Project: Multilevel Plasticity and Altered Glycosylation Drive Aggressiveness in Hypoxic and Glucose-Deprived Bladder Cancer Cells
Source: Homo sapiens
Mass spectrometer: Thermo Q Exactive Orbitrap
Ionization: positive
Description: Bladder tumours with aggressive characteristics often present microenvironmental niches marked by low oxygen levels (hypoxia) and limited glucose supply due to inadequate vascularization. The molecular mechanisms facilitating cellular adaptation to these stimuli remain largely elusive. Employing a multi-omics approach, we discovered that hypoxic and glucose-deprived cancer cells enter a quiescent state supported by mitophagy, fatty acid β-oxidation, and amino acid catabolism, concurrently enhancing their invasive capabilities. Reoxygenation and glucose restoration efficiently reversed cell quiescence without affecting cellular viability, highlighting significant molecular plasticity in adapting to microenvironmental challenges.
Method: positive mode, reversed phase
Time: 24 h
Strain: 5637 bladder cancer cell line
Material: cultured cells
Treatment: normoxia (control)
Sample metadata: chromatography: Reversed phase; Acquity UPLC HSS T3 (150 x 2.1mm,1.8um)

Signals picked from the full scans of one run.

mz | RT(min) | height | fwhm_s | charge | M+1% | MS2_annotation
280.655 | 8.20 | 1.0e6 | 8 | 2 | 27 |
482.360 | 8.22 | 6.3e5 | 8 | 1 | 24 | C24H53NO6P+
308.279 | 8.25 | 9.7e5 | 8 | 1 | 17 | C16H38NO4+
291.253 | 8.25 | 9.1e5 | 8 | 1 | 17 |
245.175 | 8.25 | 4.0e5 | 7 | - | - |
269.208 | 8.25 | 3.9e5 | 8 | - | - |
247.227 | 8.27 | 6.3e5 | 8 | 1 | 14 |
480.345 | 8.31 | 4.8e5 | 11 | 1 | 28 | C24H51NO6P+
185.023 | 8.36 | 3.9e5 | 178 | - | - |
173.079 | 8.38 | 4.6e5 | 121 | - | - |
89.072 | 8.42 | 1.8e6 | 20 | - | - |
399.251 | 8.47 | 1.8e6 | 7 | 1 | 19 | C18H40O7P+
163.075 | 8.47 | 7.6e5 | 12 | 1 | 10 | C10H11O2+
313.143 | 8.60 | 1.4e7 | 7 | 1 | 20 |
335.125 | 8.60 | 5.1e6 | 7 | 1 | 21 |
351.099 | 8.60 | 2.3e6 | 7 | 1 | 22 |
91.055 | 8.60 | 1.6e6 | 7 | 1 | 7 |
319.151 | 8.60 | 8.4e5 | 7 | 1 | 20 |
358.201 | 8.60 | 4.4e5 | 7 | 1 | 25 |
364.269 | 8.64 | 6.5e5 | 7 | - | - |
269.247 | 8.71 | 7.3e5 | 7 | - | - | C17H33O2+
83.061 | 8.75 | 7.6e5 | 321 | - | - |
326.194 | 8.75 | 4.1e5 | 22 | 1 | 22 |
279.159 | 8.78 | 1.5e8 | 8 | 1 | 18 |
301.141 | 8.78 | 2.0e7 | 10 | 1 | 18 |
317.115 | 8.78 | 6.8e6 | 10 | 1 | 18 |
190.050 | 8.78 | 4.4e6 | 8 | 1 | 12 | C10H8NO3+
84.081 | 8.78 | 4.1e6 | 92 | - | - |
223.096 | 8.78 | 3.4e6 | 8 | 1 | 13 |
318.646 | 8.78 | 1.9e6 | 6 | 2 | 43 |
285.167 | 8.78 | 1.7e6 | 22 | 1 | 17 |
363.111 | 8.78 | 1.3e6 | 9 | 1 | 17 |
641.262 | 8.78 | 8.2e5 | 6 | 1 | 42 |
404.138 | 8.78 | 7.7e5 | 10 | 1 | 18 |
220.596 | 8.78 | 7.6e5 | 10 | 2 | 28 |
302.070 | 8.78 | 6.0e5 | 9 | 1 | 15 |
429.219 | 8.78 | 5.1e5 | 5 | 2 | 74 |
167.034 | 8.78 | 5.0e5 | 8 | - | - |
209.088 | 8.78 | 4.2e5 | 9 | - | - |
149.023 | 8.80 | 2.0e8 | 8 | 1 | 8 |
205.086 | 8.80 | 3.2e7 | 8 | 1 | 13 | C12H13O3+
121.029 | 8.80 | 3.9e6 | 8 | 1 | 8 |
437.208 | 8.80 | 1.8e6 | 6 | 2 | 59 |
200.083 | 8.80 | 1.7e6 | 9 | 2 | 22 |
579.292 | 8.80 | 1.3e6 | 10 | 1 | 39 |
298.132 | 8.80 | 8.2e5 | 6 | 2 | 33 |
563.318 | 8.80 | 8.1e5 | 14 | 1 | 40 |
290.144 | 8.80 | 5.3e5 | 6 | 2 | 45 |
261.242 | 9.02 | 7.9e5 | 8 | 1 | 17 |
322.295 | 9.02 | 4.6e5 | 8 | 1 | 17 |
482.324 | 9.08 | 1.3e6 | 7 | 1 | 25 |
89.072 | 9.10 | 1.7e6 | 19 | - | - |
524.371 | 9.24 | 1.8e6 | 8 | 1 | 30 | LPC 18:0, C26H54NO7P [M+H]+
89.072 | 9.35 | 1.5e6 | 15 | - | - |
308.258 | 9.35 | 6.0e5 | 7 | 1 | 17 | C19H34NO2+
466.329 | 9.51 | 8.0e5 | 8 | 1 | 26 |
403.232 | 9.51 | 5.5e5 | 5 | 1 | 22 |
502.316 | 9.60 | 2.0e6 | 5 | 1 | 32 | C29H44NO6+
485.290 | 9.60 | 1.2e6 | 5 | 1 | 32 | C29H41O6+
280.263 | 9.60 | 6.2e5 | 7 | 1 | 20 |
523.245 | 9.60 | 4.2e5 | 5 | - | - |
507.272 | 9.60 | 4.1e5 | 5 | - | - |
275.258 | 9.69 | 8.6e5 | 8 | 1 | 17 |
336.311 | 9.69 | 4.1e5 | 7 | - | - |
89.072 | 9.73 | 1.4e6 | 16 | - | - |
407.279 | 9.85 | 5.7e5 | 7 | 1 | 30 | C24H39O5+
251.047 | 9.87 | 2.1e6 | 7 | 1 | 12 |
760.582 | 10.03 | 3.2e6 | 428 | 1 | 46 | PC 34:1, C42H82NO8P [M+H]+
704.521 | 10.03 | 6.4e5 | 69 | 1 | 45 | PC 30:1, C38H74NO8P [M+H]+
89.072 | 10.07 | 1.3e6 | 18 | - | - |
200.165 | 10.12 | 4.6e5 | 7 | - | - |
256.263 | 10.14 | 2.6e6 | 5 | 1 | 18 |
730.536 | 10.26 | 4.4e5 | 167 | - | - | PC 32:2, C40H76NO8P [M+H]+
654.331 | 10.32 | 2.0e6 | 5 | 1 | 36 |
637.304 | 10.32 | 1.1e6 | 4 | - | - |
282.279 | 10.39 | 1.8e6 | 5 | 1 | 22 |
176.143 | 10.48 | 1.4e6 | 803 | - | - | C12H18N+
135.979 | 10.48 | 3.9e5 | 19 | - | - |
169.170 | 10.50 | 7.8e5 | 342 | - | - | C10H21N2+
315.253 | 10.52 | 2.7e6 | 11 | 1 | 19 | Dibutyl sebacate, C18H34O4 [M+H]+
332.279 | 10.52 | 5.3e5 | 9 | 1 | 18 | C18H38NO4+
270.279 | 10.55 | 2.9e6 | 7 | 1 | 20 | C17H36NO+
420.332 | 10.57 | 2.5e6 | 5 | 1 | 24 |
171.138 | 10.57 | 5.5e5 | 11 | - | - |
335.221 | 10.64 | 6.2e5 | 9 | 1 | 19 |
136.017 | 10.64 | 5.6e5 | 19 | - | - |
136.027 | 10.64 | 5.4e5 | 309 | - | - |
354.336 | 10.64 | 5.0e5 | 8 | 1 | 24 | C22H44NO2+
138.017 | 10.66 | 2.5e6 | 314 | - | - |
136.016 | 10.66 | 4.6e5 | 35 | - | - |
89.072 | 10.68 | 1.4e6 | 40 | - | - |
136.064 | 10.68 | 5.2e5 | 16 | - | - |
282.221 | 10.73 | 9.0e5 | 7 | 1 | 21 |
228.196 | 10.77 | 7.4e6 | 7 | 1 | 14 | C13H26NO2+
226.180 | 10.77 | 4.9e6 | 7 | 1 | 14 | C13H24NO2+
209.154 | 10.77 | 1.1e6 | 7 | - | - | C13H21O2+
208.170 | 10.77 | 9.1e5 | 7 | - | - | C13H22NO+
198.185 | 10.77 | 5.7e5 | 7 | - | - |
191.143 | 10.77 | 5.7e5 | 7 | - | - |
173.133 | 10.77 | 5.2e5 | 7 | 1 | 22 |
174.128 | 10.79 | 7.9e6 | 760 | 1 | 13 | 2,2,4-Trimethyl-1,2-dihydroquinoline, C12H15N [M+H]+
192.084 | 10.79 | 1.6e6 | 343 | 1 | 13 | C11H14NS+
164.053 | 10.82 | 1.1e6 | 320 | - | - | C9H10NS+
136.022 | 10.84 | 6.7e7 | 50 | 1 | 8 |
146.980 | 10.84 | 1.8e6 | 325 | 1 | 5 |
151.040 | 10.84 | 7.4e5 | 314 | - | - |
137.021 | 10.84 | 4.9e5 | 314 | - | - |
144.982 | 10.86 | 3.9e6 | 166 | - | - |
117.103 | 10.88 | 4.9e6 | 165 | - | - |
113.108 | 10.88 | 1.7e6 | 343 | 1 | 7 | C6H13N2+
136.064 | 10.88 | 5.8e5 | 23 | - | - |
136.016 | 10.88 | 5.3e5 | 16 | - | - |
700.570 | 10.88 | 4.6e5 | 11 | 1 | 33 | HexCer 34:1;O2, C40H77NO8 [M+H]+
136.026 | 10.88 | 4.1e5 | 74 | - | - |
135.980 | 10.90 | 4.6e5 | 5 | - | - |
228.196 | 10.93 | 7.6e6 | 7 | 1 | 14 | C13H26NO2+
244.191 | 10.93 | 3.2e6 | 7 | 1 | 14 | C13H26NO3+
198.185 | 10.93 | 5.4e5 | 7 | - | - |
193.159 | 10.93 | 4.1e5 | 7 | - | - |
211.169 | 10.93 | 3.9e5 | 7 | - | - |
135.978 | 10.99 | 5.0e5 | 7 | - | - |
271.274 | 11.02 | 5.5e5 | 7 | - | - |
533.475 | 11.04 | 4.0e5 | 312 | 1 | 46 |
571.490 | 11.06 | 1.0e6 | 314 | 1 | 42 |
523.490 | 11.06 | 4.5e5 | 312 | - | - |
569.474 | 11.06 | 4.4e5 | 313 | 1 | 42 |
533.280 | 11.08 | 1.5e6 | 5 | 1 | 35 |
549.506 | 11.08 | 1.3e6 | 313 | 1 | 39 |
561.506 | 11.08 | 1.3e6 | 313 | - | - |
573.506 | 11.08 | 1.3e6 | 313 | - | - |
559.490 | 11.08 | 1.2e6 | 314 | 1 | 42 |
547.490 | 11.08 | 1.1e6 | 314 | 1 | 40 |
173.165 | 11.08 | 9.3e5 | 335 | - | - |
535.490 | 11.08 | 9.0e5 | 313 | 1 | 41 |
551.522 | 11.08 | 8.7e5 | 310 | - | - |
537.506 | 11.08 | 8.2e5 | 313 | 1 | 40 |
575.522 | 11.08 | 7.1e5 | 312 | - | - |
557.474 | 11.08 | 6.0e5 | 313 | - | - |
595.490 | 11.08 | 4.5e5 | 314 | 1 | 45 |
586.509 | 11.08 | 4.4e5 | 312 | - | - |
135.980 | 11.10 | 5.8e5 | 8 | - | - |
583.490 | 11.13 | 6.8e5 | 314 | - | - |
212.020 | 11.13 | 6.7e5 | 293 | - | - | C9H10NOS2+
124.087 | 11.13 | 5.6e5 | 303 | - | - |
150.037 | 11.19 | 7.9e6 | 316 | - | - | C8H8NS+
178.068 | 11.19 | 1.7e6 | 324 | - | - | C10H12NS+
136.016 | 11.24 | 5.4e5 | 27 | - | - |
182.009 | 11.26 | 1.0e6 | 314 | 1 | 10 |
136.028 | 11.26 | 4.0e5 | 8 | - | - |
562.509 | 11.28 | 5.2e5 | 314 | - | - |
135.978 | 11.28 | 4.6e5 | 19 | - | - |
284.295 | 11.30 | 3.2e6 | 5 | 1 | 19 |
136.064 | 11.30 | 5.6e5 | 50 | - | - |
363.253 | 11.35 | 7.5e5 | 13 | 1 | 22 |
310.310 | 11.44 | 7.8e5 | 7 | 1 | 19 | C20H40NO+
585.506 | 11.53 | 9.5e5 | 314 | - | - |
597.506 | 11.53 | 8.5e5 | 314 | - | - |
563.521 | 11.53 | 7.7e5 | 313 | - | - |
135.980 | 11.53 | 5.7e5 | 28 | - | - |
545.475 | 11.53 | 5.4e5 | 313 | 1 | 39 |
136.017 | 11.53 | 5.0e5 | 21 | - | - |
427.378 | 11.62 | 4.3e5 | 12 | 1 | 28 | C26H51O4+
136.065 | 11.64 | 4.8e5 | 31 | 1 | 10 |
135.980 | 11.68 | 4.2e5 | 9 | - | - |
136.017 | 11.75 | 4.9e5 | 44 | - | - |
135.979 | 11.84 | 5.3e5 | 11 | 1 | 8 |
138.077 | 11.93 | 2.6e6 | 138 | - | - | C5H8N5+
136.063 | 11.93 | 4.0e5 | 5 | - | - |
136.012 | 12.06 | 7.3e5 | 9 | 1 | 10 |
136.013 | 12.11 | 1.0e6 | 12 | 1 | 7 |
136.032 | 12.11 | 5.8e5 | 7 | 1 | 13 |
136.030 | 12.15 | 1.0e6 | 13 | 1 | 8 |
136.016 | 12.15 | 4.6e5 | 47 | - | - |
536.165 | 12.22 | 1.2e6 | 26 | 1 | 40 |
136.031 | 12.22 | 5.5e5 | 5 | - | - |
135.980 | 12.24 | 5.4e5 | 24 | - | - |
574.509 | 12.40 | 5.3e5 | 314 | - | - |
135.979 | 12.53 | 5.1e5 | 27 | - | - |
136.017 | 12.56 | 5.2e5 | 20 | - | - |
71.086 | 12.58 | 5.3e5 | 5 | - | - |
391.283 | 12.60 | 5.5e7 | 7 | 1 | 26 |
149.023 | 12.60 | 2.6e7 | 7 | 1 | 9 |
413.266 | 12.60 | 3.9e6 | 7 | 1 | 27 |
121.029 | 12.60 | 1.2e6 | 7 | - | - |
167.034 | 12.60 | 1.1e6 | 7 | - | - | C8H7O4+
429.240 | 12.60 | 1.1e6 | 7 | 1 | 25 |
113.133 | 12.60 | 9.3e5 | 7 | - | - |
190.050 | 12.60 | 7.2e5 | 7 | - | - | C10H8NO3+
261.148 | 12.60 | 4.5e5 | 7 | - | - |
803.540 | 12.60 | 4.3e5 | 5 | 1 | 64 |
136.065 | 12.62 | 4.7e5 | 24 | - | - |
74.097 | 12.65 | 1.1e6 | 125 | - | - |
195.123 | 12.65 | 4.8e5 | 351 | - | - |
371.315 | 12.71 | 1.2e6 | 8 | 1 | 25 | Di(2-ethylhexyl) adipate, C22H42O4 [M+H]+
117.103 | 12.80 | 3.9e6 | 168 | - | - |
138.077 | 12.80 | 2.6e6 | 168 | 1 | 6 | C5H8N5+
136.064 | 12.89 | 5.3e5 | 75 | - | - |
338.341 | 13.03 | 9.1e6 | 7 | 1 | 23 | FA 22:1 amide, C22H43NO [M+H]+
539.522 | 13.09 | 6.8e5 | 305 | - | - |
610.183 | 13.32 | 6.6e5 | 57 | 1 | 56 |
136.065 | 13.32 | 4.3e5 | 13 | - | - |
136.012 | 13.50 | 3.9e5 | 13 | - | - |
136.017 | 13.68 | 5.3e5 | 40 | - | - |
587.521 | 13.70 | 5.9e5 | 306 | - | - |
135.978 | 13.74 | 5.0e5 | 30 | - | - |
599.521 | 13.97 | 6.0e5 | 312 | - | - |
136.022 | 13.99 | 6.1e7 | 101 | - | - |
135.979 | 14.13 | 5.4e5 | 48 | 1 | 8 |
136.016 | 14.13 | 4.7e5 | 48 | - | - |
782.566 | 14.26 | 7.1e5 | 110 | 1 | 47 |
136.022 | 14.55 | 6.1e7 | 67 | - | - |
677.690 | 14.78 | 4.4e5 | 140 | - | - |
808.582 | 14.80 | 5.3e5 | 93 | 1 | 49 |
135.980 | 15.14 | 4.7e5 | 18 | - | - |
787.601 | 15.23 | 5.4e5 | 258 | - | - |
136.064 | 15.23 | 4.8e5 | 54 | - | - |
136.017 | 15.23 | 3.9e5 | 34 | - | - |
706.536 | 15.38 | 1.3e6 | 51 | 1 | 45 | PC 30:0, C38H76NO8P [M+H]+
786.598 | 15.38 | 1.1e6 | 273 | - | - | PC 36:2, C44H84NO8P [M+H]+
135.980 | 15.38 | 4.7e5 | 9 | - | - |
732.552 | 15.40 | 1.5e6 | 39 | 1 | 47 |
136.016 | 15.43 | 4.4e5 | 35 | - | - |
74.097 | 15.47 | 1.9e6 | 170 | - | - |
139.018 | 15.49 | 5.2e6 | 13 | - | - |
185.115 | 15.49 | 5.6e5 | 12 | - | - |
151.035 | 15.52 | 6.8e6 | 6 | - | - |
288.922 | 15.52 | 5.5e6 | 4 | 1 | 5 |
220.934 | 15.52 | 4.6e6 | 5 | - | - |
104.107 | 15.52 | 3.4e6 | 5 | - | - |
118.123 | 15.52 | 2.9e6 | 5 | - | - | C6H16NO+
356.909 | 15.52 | 1.7e6 | 4 | - | - |
90.977 | 15.52 | 1.7e6 | 4 | - | - |
418.879 | 15.52 | 1.3e6 | 5 | - | - |
217.105 | 15.52 | 8.6e5 | 6 | - | - |
486.867 | 15.52 | 7.9e5 | 4 | - | - |
334.915 | 15.52 | 7.0e5 | 5 | - | - |
304.894 | 15.52 | 6.7e5 | 8 | - | - |
303.897 | 15.52 | 6.5e5 | 5 | - | - |
402.902 | 15.52 | 6.1e5 | 4 | - | - |
75.101 | 15.52 | 6.0e5 | 5 | - | - |
101.071 | 15.52 | 5.0e5 | 6 | - | - |
307.954 | 15.52 | 4.8e5 | 5 | - | - |
261.131 | 15.52 | 4.8e5 | 8 | - | - |
125.986 | 15.54 | 2.0e7 | 24 | 1 | 3 |
163.123 | 15.54 | 4.6e6 | 6 | 1 | 11 |
255.944 | 15.54 | 4.3e6 | 6 | 1 | 6 |
174.185 | 15.54 | 3.2e6 | 6 | 1 | 11 |
282.905 | 15.54 | 2.6e6 | 5 | 1 | 4 |
173.078 | 15.54 | 2.1e6 | 9 | 1 | 6 |
350.892 | 15.54 | 1.8e6 | 5 | - | - |
296.971 | 15.54 | 1.4e6 | 5 | - | - |
152.947 | 15.54 | 1.3e6 | 6 | - | - |
214.917 | 15.54 | 1.3e6 | 8 | - | - |
193.974 | 15.54 | 1.2e6 | 5 | - | - |
323.931 | 15.54 | 9.7e5 | 5 | - | - |
112.979 | 15.54 | 9.2e5 | 22 | - | - |
385.902 | 15.54 | 7.9e5 | 5 | - | - |
412.863 | 15.54 | 6.3e5 | 5 | - | - |
297.880 | 15.54 | 6.2e5 | 6 | - | - |
338.907 | 15.54 | 5.1e5 | 5 | - | - |
365.868 | 15.54 | 4.7e5 | 5 | - | - |
111.067 | 15.54 | 4.7e5 | 13 | - | - |
266.927 | 15.54 | 4.6e5 | 5 | - | - |
344.875 | 15.54 | 3.9e5 | 5 | - | - |
130.159 | 15.56 | 1.5e7 | 6 | 1 | 8 |
181.988 | 15.56 | 4.5e6 | 16 | 1 | 5 |
153.993 | 15.56 | 4.1e6 | 16 | - | - |
270.919 | 15.56 | 1.5e6 | 8 | - | - |
139.988 | 15.56 | 9.7e5 | 11 | - | - |
311.946 | 15.56 | 9.2e5 | 6 | - | - |
312.943 | 15.56 | 8.6e5 | 12 | - | - |
298.877 | 15.56 | 7.5e5 | 8 | - | - |
511.472 | 15.56 | 6.0e5 | 5 | - | - |
91.028 | 15.56 | 5.8e5 | 37 | - | - |
115.964 | 15.56 | 5.8e5 | 6 | - | - |
110.522 | 15.56 | 5.6e5 | 6 | - | - |
184.986 | 15.56 | 5.6e5 | 11 | - | - |
528.498 | 15.56 | 5.4e5 | 5 | - | - |
339.903 | 15.56 | 4.1e5 | 8 | - | - |
141.983 | 15.56 | 4.0e5 | 15 | - | - |
109.522 | 15.58 | 3.6e6 | 17 | - | - |
111.021 | 15.58 | 1.1e6 | 15 | - | - |
109.023 | 15.58 | 6.5e5 | 5 | - | - |
156.991 | 15.58 | 5.9e5 | 15 | - | - |
366.865 | 15.58 | 5.2e5 | 8 | - | - |
271.916 | 15.60 | 2.2e6 | 20 | 1 | 5 |
82.014 | 15.60 | 6.7e5 | 36 | - | - |
301.141 | 15.62 | 3.2e6 | 15 | 1 | 12 |
89.009 | 15.62 | 1.4e6 | 42 | - | - |
178.991 | 15.62 | 5.0e5 | 14 | - | - |
190.979 | 15.62 | 3.9e5 | 10 | - | - |
110.020 | 15.64 | 1.3e7 | 27 | - | - |
145.035 | 15.64 | 5.6e6 | 17 | 1 | 4 |
144.982 | 15.64 | 5.1e6 | 14 | 1 | 5 |
110.522 | 15.64 | 1.0e6 | 16 | - | - |
109.023 | 15.64 | 7.4e5 | 11 | - | - |
165.983 | 15.64 | 5.2e5 | 17 | - | - |
125.964 | 15.64 | 4.9e5 | 22 | - | - |
205.972 | 15.64 | 4.2e5 | 10 | - | - |
89.507 | 15.66 | 5.9e6 | 7 | - | - |
194.966 | 15.66 | 5.3e6 | 9 | - | - |
166.971 | 15.66 | 1.9e6 | 6 | - | - |
196.962 | 15.66 | 5.0e5 | 9 | - | - |
203.976 | 15.68 | 1.3e6 | 15 | - | - |
222.961 | 15.68 | 9.7e5 | 15 | - | - |
140.951 | 15.68 | 6.4e5 | 33 | - | - |
300.920 | 15.68 | 4.1e5 | 22 | - | - |
162.071 | 15.70 | 7.1e5 | 15 | - | - |
142.995 | 15.70 | 3.9e5 | 9 | - | - |
231.971 | 15.72 | 1.5e6 | 16 | - | - |
215.993 | 15.72 | 4.1e5 | 19 | - | - |
143.040 | 15.75 | 4.5e7 | 20 | 1 | 5 |
102.013 | 15.75 | 1.2e7 | 38 | 1 | 2 |
247.943 | 15.75 | 3.4e6 | 20 | 1 | 4 |
219.948 | 15.75 | 1.6e6 | 21 | - | - |
155.994 | 15.75 | 9.1e5 | 28 | - | - |
246.946 | 15.75 | 7.2e5 | 17 | - | - |
138.995 | 15.77 | 8.5e5 | 33 | - | - |
147.034 | 15.79 | 4.0e5 | 26 | - | - |
154.990 | 15.83 | 2.1e7 | 30 | 1 | 2 |
158.003 | 15.83 | 1.4e6 | 30 | - | - |
152.995 | 15.83 | 1.4e6 | 28 | - | - |
88.510 | 15.83 | 6.0e5 | 35 | - | - |
99.014 | 15.85 | 7.4e5 | 38 | - | - |
89.507 | 15.87 | 7.9e6 | 20 | - | - |
246.935 | 15.91 | 8.7e5 | 23 | - | - |
90.009 | 15.91 | 5.4e5 | 32 | - | - |
81.521 | 15.93 | 4.8e6 | 22 | - | - |
169.977 | 15.93 | 4.2e6 | 25 | 1 | 5 |
111.985 | 15.93 | 9.4e5 | 29 | - | - |
113.970 | 15.93 | 5.7e5 | 5 | - | - |
169.998 | 15.95 | 9.3e5 | 27 | - | - |
113.957 | 15.95 | 6.6e5 | 12 | - | - |
155.003 | 15.95 | 5.0e5 | 32 | - | - |
136.012 | 15.95 | 4.4e5 | 17 | - | - |
143.029 | 15.95 | 4.1e5 | 9 | - | - |
171.993 | 15.97 | 1.5e7 | 26 | 1 | 4 |
148.977 | 15.97 | 7.1e6 | 9 | - | - |
214.040 | 15.97 | 6.7e5 | 22 | - | - |
143.049 | 15.97 | 3.8e5 | 16 | - | - |
199.988 | 15.99 | 8.2e5 | 30 | - | - |
113.971 | 15.99 | 6.9e5 | 12 | - | - |
195.925 | 15.99 | 6.8e5 | 29 | - | - |
136.030 | 15.99 | 4.4e5 | 7 | - | - |
130.974 | 15.99 | 4.2e5 | 10 | - | - |
89.507 | 16.01 | 6.7e6 | 6 | - | - |
149.956 | 16.01 | 6.6e5 | 17 | - | - |
128.951 | 16.03 | 9.3e6 | 95 | - | - |
275.889 | 16.03 | 1.4e6 | 40 | - | - |
148.977 | 16.12 | 8.6e6 | 40 | - | - |
99.014 | 16.33 | 3.9e5 | 10 | - | - |
148.977 | 16.77 | 5.9e6 | 29 | - | - |
141.959 | 16.86 | 1.4e7 | 100 | - | - |
163.039 | 17.01 | 7.1e6 | 85 | - | - |
84.081 | 17.11 | 3.3e6 | 91 | - | - |
148.977 | 17.30 | 5.0e6 | 11 | - | - |
163.039 | 17.33 | 7.3e6 | 13 | - | - |
125.986 | 17.33 | 4.6e6 | 13 | - | - |
84.081 | 17.35 | 3.4e6 | 18 | - | - |
102.013 | 17.39 | 4.5e6 | 5 | - | - |
79.022 | 17.64 | 4.2e6 | 89 | - | - |
